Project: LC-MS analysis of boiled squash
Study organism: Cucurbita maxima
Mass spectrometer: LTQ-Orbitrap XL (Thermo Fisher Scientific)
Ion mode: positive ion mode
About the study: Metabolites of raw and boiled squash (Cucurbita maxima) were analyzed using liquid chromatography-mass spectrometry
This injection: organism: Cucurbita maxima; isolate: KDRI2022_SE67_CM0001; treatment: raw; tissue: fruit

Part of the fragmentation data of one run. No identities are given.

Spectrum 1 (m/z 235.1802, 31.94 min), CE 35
strong (>30%): 86.055
medium (5-30%): 87.044

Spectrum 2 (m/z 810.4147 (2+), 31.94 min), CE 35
strong (>30%): 680.050 736.328 737.052
medium (5-30%): 666.040 722.357 723.069 788.099 1065.406 1164.474 1165.548

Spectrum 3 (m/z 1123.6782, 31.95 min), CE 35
strong (>30%): 1065.559
medium (5-30%): 994.521 1105.630
weak (<5%): 1037.571

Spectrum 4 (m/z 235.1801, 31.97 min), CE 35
strong (>30%): 85.992
medium (5-30%): 87.041

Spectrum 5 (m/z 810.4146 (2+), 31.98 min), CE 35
strong (>30%): 679.866 736.573
medium (5-30%): 665.880 680.504 722.655 737.422 788.045 1164.448 1165.503 1221.558

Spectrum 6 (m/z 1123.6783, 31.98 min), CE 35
strong (>30%): 1065.573
medium (5-30%): 994.618 1105.643
weak (<5%): 1037.616

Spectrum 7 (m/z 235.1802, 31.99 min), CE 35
strong (>30%): 86.042
medium (5-30%): 87.087

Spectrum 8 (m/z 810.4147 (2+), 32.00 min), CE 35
strong (>30%): 679.993 736.319 737.048 1164.482
medium (5-30%): 665.814 681.011 722.839 787.821 1165.486 1221.496

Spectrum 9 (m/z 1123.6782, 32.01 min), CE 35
strong (>30%): 1065.556
medium (5-30%): 994.523 1105.582
weak (<5%): 1037.606

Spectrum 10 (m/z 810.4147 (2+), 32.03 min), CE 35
strong (>30%): 680.531 736.533
medium (5-30%): 679.783 722.421 723.112 737.497 788.058 1065.424 1164.459 1165.482

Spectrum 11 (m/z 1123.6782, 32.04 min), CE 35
strong (>30%): 1065.545
medium (5-30%): 994.522 1105.568
weak (<5%): 1037.575

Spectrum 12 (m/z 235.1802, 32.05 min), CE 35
strong (>30%): 86.037
weak (<5%): 87.066
